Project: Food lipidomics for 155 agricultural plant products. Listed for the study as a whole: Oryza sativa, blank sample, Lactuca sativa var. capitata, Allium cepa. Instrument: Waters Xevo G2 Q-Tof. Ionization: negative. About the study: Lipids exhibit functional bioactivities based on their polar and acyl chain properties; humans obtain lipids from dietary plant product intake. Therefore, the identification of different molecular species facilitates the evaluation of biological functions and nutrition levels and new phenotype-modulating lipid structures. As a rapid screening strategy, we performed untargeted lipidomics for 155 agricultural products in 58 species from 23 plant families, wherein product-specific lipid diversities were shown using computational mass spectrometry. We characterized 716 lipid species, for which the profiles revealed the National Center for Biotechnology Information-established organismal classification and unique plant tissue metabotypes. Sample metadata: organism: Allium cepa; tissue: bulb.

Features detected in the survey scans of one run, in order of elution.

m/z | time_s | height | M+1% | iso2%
219.8429 | 825 | 4.3e2 | - | -
160.8401 | 825 | 3.3e2 | - | -
187.8603 | 825 | 1.8e2 | - | -
106.0404 | 826 | 2.7e2 | - | -
178.9771 | 826 | 5.2e2 | - | -
206.9699 | 826 | 4.5e2 | - | -
123.9007 | 826 | 1.9e2 | - | -
230.7623 | 827 | 1.8e2 | - | -
136.8635 | 827 | 4.5e2 | - | -
232.7618 | 828 | 4.2e2 | - | -
276.7416 | 828 | 3.5e2 | - | -
174.9575 | 828 | 3.3e2 | - | -
137.0118 | 828 | 3.0e2 | - | -
162.8399 | 828 | 4.4e2 | - | -
102.9478 | 828 | 2.3e2 | - | -
324.7079 | 828 | 2.2e2 | - | -
219.8459 | 828 | 4.2e2 | - | -
203.9414 | 828 | 2.5e2 | - | -
234.7576 | 829 | 4.4e2 | - | -
168.9053 | 829 | 2.4e2 | - | -
137.0088 | 829 | 2.2e2 | - | -
234.7635 | 830 | 3.8e2 | - | -
256.9533 | 830 | 3.5e2 | - | -
322.7131 | 830 | 4.7e2 | - | -
221.8393 | 830 | 3.1e2 | - | -
166.9110 | 830 | 1.9e2 | - | -
136.0489 | 830 | 2.8e2 | - | -
174.9584 | 830 | 2.0e2 | - | -
206.9684 | 831 | 3.8e2 | - | -
252.9965 | 831 | 3.3e2 | - | -
182.9542 | 831 | 2.9e2 | - | -
320.7147 | 831 | 2.4e2 | - | -
166.9075 | 831 | 2.7e2 | - | -
341.0517 | 831 | 4.0e2 | - | -
256.9583 | 832 | 2.8e2 | - | -
299.0017 | 832 | 1.9e2 | - | -
189.8573 | 832 | 2.2e2 | - | -
230.7669 | 833 | 2.7e2 | - | -
205.9352 | 833 | 2.2e2 | - | -
206.9748 | 833 | 2.9e2 | - | -
230.7697 | 833 | 3.4e2 | - | -
137.0362 | 833 | 3.1e2 | - | -
142.8864 | 833 | 1.8e2 | - | -
341.0487 | 834 | 3.4e2 | - | -
278.7406 | 834 | 5.7e2 | - | -
234.7630 | 834 | 4.3e2 | - | -
195.8106 | 834 | 2.1e2 | - | -
219.8448 | 834 | 6.4e2 | - | -
182.8390 | 834 | 1.9e2 | - | -
252.9941 | 835 | 5.3e2 | - | -
221.8397 | 835 | 4.5e2 | - | -
197.8103 | 835 | 3.6e2 | - | -
303.9341 | 835 | 3.1e2 | - | -
322.7133 | 835 | 2.9e2 | - | -
210.9500 | 836 | 5.9e2 | - | -
160.8396 | 836 | 2.4e2 | - | -
106.0411 | 836 | 2.0e2 | - | -
160.8422 | 837 | 5.9e2 | - | -
187.8626 | 837 | 3.2e2 | - | -
143.8639 | 837 | 1.8e2 | - | -
162.8386 | 837 | 3.1e2 | - | -
232.7628 | 837 | 5.3e2 | - | -
197.8062 | 837 | 2.1e2 | - | -
236.7583 | 837 | 2.0e2 | - | -
210.8975 | 837 | 1.8e2 | - | -
178.9761 | 837 | 2.1e2 | - | -
166.9079 | 838 | 2.7e2 | - | -
295.0424 | 838 | 1.8e2 | - | -
276.7407 | 838 | 4.3e2 | - | -
144.8827 | 838 | 3.2e2 | - | -
252.9990 | 838 | 2.5e2 | - | -
210.9463 | 838 | 6.1e2 | - | -
136.8637 | 839 | 5.7e2 | - | -
234.7607 | 839 | 3.7e2 | - | -
120.0543 | 839 | 3.4e2 | - | -
341.0488 | 839 | 3.2e2 | - | -
320.7201 | 840 | 3.7e2 | - | -
146.9627 | 840 | 3.3e2 | - | -
178.9741 | 841 | 2.1e2 | - | -
221.8423 | 841 | 3.8e2 | - | -
230.7698 | 841 | 3.3e2 | - | -
195.8126 | 841 | 2.8e2 | - | -
669.4608 | 841 | 2.4e2 | - | -
124.0497 | 841 | 2.4e2 | - | -
164.8362 | 841 | 2.0e2 | - | -
146.8801 | 842 | 1.8e2 | - | -
206.9735 | 842 | 4.1e2 | - | -
210.9481 | 842 | 5.7e2 | - | -
168.9048 | 842 | 2.7e2 | - | -
178.9777 | 843 | 2.2e2 | - | -
322.7170 | 844 | 4.2e2 | - | -
274.7416 | 844 | 1.8e2 | - | -
324.7160 | 844 | 3.2e2 | - | -
141.8677 | 844 | 1.9e2 | - | -
174.9607 | 844 | 1.8e2 | - | -
197.8095 | 845 | 2.8e2 | - | -
278.7384 | 845 | 1.8e2 | - | -
341.0481 | 845 | 2.4e2 | - | -
178.9743 | 845 | 2.2e2 | - | -
182.9219 | 845 | 6.4e2 | - | -
295.0409 | 845 | 1.8e2 | - | -
206.9691 | 846 | 3.7e2 | - | -
195.8159 | 846 | 2.6e2 | - | -
232.7622 | 846 | 3.4e2 | - | -
693.4353 | 846 | 1.8e2 | - | -
320.7189 | 846 | 4.1e2 | - | -
160.8447 | 847 | 2.6e2 | - | -
178.9816 | 847 | 2.6e2 | - | -
125.0368 | 847 | 1.9e2 | - | -
252.9941 | 847 | 3.6e2 | - | -
203.9385 | 847 | 2.8e2 | - | -
144.8759 | 847 | 2.6e2 | - | -
322.7250 | 848 | 3.7e2 | - | -
162.8401 | 848 | 3.4e2 | - | -
136.8667 | 848 | 2.0e2 | - | -
219.8484 | 848 | 5.9e2 | - | -
134.9855 | 848 | 2.4e2 | - | -
100.9346 | 848 | 2.0e2 | - | -
100.9346 | 849 | 2.0e2 | - | -
276.7409 | 849 | 6.2e2 | - | -
320.7122 | 850 | 3.3e2 | - | -
324.7183 | 850 | 1.9e2 | - | -
210.9521 | 850 | 4.7e2 | - | -
160.8384 | 851 | 3.0e2 | - | -
182.9187 | 851 | 5.1e2 | - | -
136.8645 | 851 | 2.6e2 | - | -
322.7136 | 851 | 5.1e2 | - | -
256.9480 | 851 | 2.5e2 | - | -
341.0488 | 852 | 3.4e2 | - | -
197.8063 | 852 | 2.6e2 | - | -
106.0393 | 852 | 1.8e2 | - | -
230.7654 | 852 | 3.2e2 | - | -
182.9534 | 852 | 5.8e2 | - | -
144.8827 | 853 | 3.1e2 | - | -
255.8204 | 853 | 2.8e2 | - | -
320.7190 | 853 | 2.2e2 | - | -
162.8385 | 853 | 3.0e2 | - | -
187.8601 | 853 | 2.9e2 | - | -
274.7418 | 853 | 2.3e2 | - | -
195.8079 | 853 | 2.2e2 | - | -
221.8394 | 853 | 5.8e2 | - | -
136.8613 | 853 | 4.2e2 | - | -
166.9088 | 853 | 3.8e2 | - | -
174.9515 | 854 | 1.8e2 | - | -
162.8347 | 854 | 4.0e2 | - | -
210.9505 | 855 | 5.0e2 | - | -
276.7393 | 855 | 3.1e2 | - | -
144.8792 | 855 | 3.1e2 | - | -
322.7142 | 855 | 3.1e2 | - | -
160.8437 | 856 | 5.5e2 | - | -
187.8587 | 856 | 3.2e2 | - | -
295.0410 | 856 | 2.0e2 | - | -
178.9777 | 856 | 5.0e2 | - | -
232.7638 | 856 | 3.3e2 | - | -
261.8897 | 857 | 2.2e2 | - | -
199.8047 | 858 | 3.2e2 | - | -
197.8063 | 858 | 2.7e2 | - | -
136.8661 | 858 | 2.5e2 | - | -
110.0345 | 858 | 1.9e2 | - | -
187.8637 | 858 | 3.6e2 | - | -
142.8831 | 858 | 2.2e2 | - | -
252.9929 | 859 | 2.5e2 | - | -
162.8397 | 859 | 2.9e2 | - | -
253.0018 | 859 | 1.8e2 | - | -
221.8456 | 859 | 4.5e2 | - | -
206.9743 | 859 | 3.3e2 | - | -
168.8883 | 859 | 2.9e2 | - | -
341.0441 | 859 | 2.1e2 | - | -
195.8121 | 860 | 6.3e2 | - | -
174.9551 | 860 | 3.0e2 | - | -
182.9193 | 860 | 5.1e2 | - | -
295.0434 | 860 | 2.8e2 | - | -
189.8608 | 860 | 1.9e2 | - | -
160.8430 | 861 | 4.1e2 | - | -
234.7647 | 861 | 2.4e2 | - | -
320.7165 | 861 | 3.2e2 | - | -
178.9800 | 862 | 4.7e2 | - | -
276.7386 | 862 | 3.8e2 | - | -
341.0503 | 862 | 2.9e2 | - | -
106.0412 | 862 | 3.9e2 | - | -
144.8801 | 862 | 2.3e2 | - | -
278.7439 | 863 | 3.6e2 | - | -
110.0353 | 863 | 2.4e2 | - | -
184.9490 | 863 | 1.9e2 | - | -
221.8428 | 863 | 3.6e2 | - | -
203.9395 | 863 | 1.9e2 | - | -
136.8639 | 863 | 3.0e2 | - | -
322.7168 | 864 | 3.2e2 | - | -
160.8392 | 864 | 2.7e2 | - | -
324.7215 | 864 | 2.5e2 | - | -
124.0531 | 864 | 2.1e2 | - | -
195.8136 | 864 | 2.3e2 | - | -
197.8068 | 865 | 3.2e2 | - | -
107.0236 | 865 | 3.0e2 | - | -
253.0032 | 865 | 1.8e2 | - | -
162.8361 | 865 | 2.0e2 | - | -
180.9224 | 865 | 5.9e2 | - | -
320.7148 | 865 | 3.2e2 | - | -
318.7263 | 865 | 1.8e2 | - | -
166.9045 | 866 | 2.8e2 | - | -
142.8805 | 866 | 2.4e2 | - | -
146.9392 | 866 | 2.0e2 | - | -
123.0570 | 866 | 1.8e2 | - | -
178.9752 | 866 | 3.3e2 | - | -
234.7599 | 866 | 2.9e2 | - | -
206.9725 | 866 | 4.4e2 | - | -
100.9308 | 866 | 2.5e2 | - | -
167.8331 | 867 | 2.7e2 | - | -
219.8456 | 867 | 5.2e2 | - | -
341.0506 | 867 | 2.6e2 | - | -
324.7168 | 867 | 1.8e2 | - | -
137.0132 | 867 | 2.1e2 | - | -
322.7180 | 867 | 1.8e2 | - | -
341.0438 | 868 | 5.6e2 | - | -
137.0094 | 868 | 1.9e2 | - | -
206.9727 | 868 | 4.7e2 | - | -
162.8373 | 868 | 4.6e2 | - | -
187.8685 | 868 | 3.8e2 | - | -
178.9765 | 869 | 2.6e2 | - | -
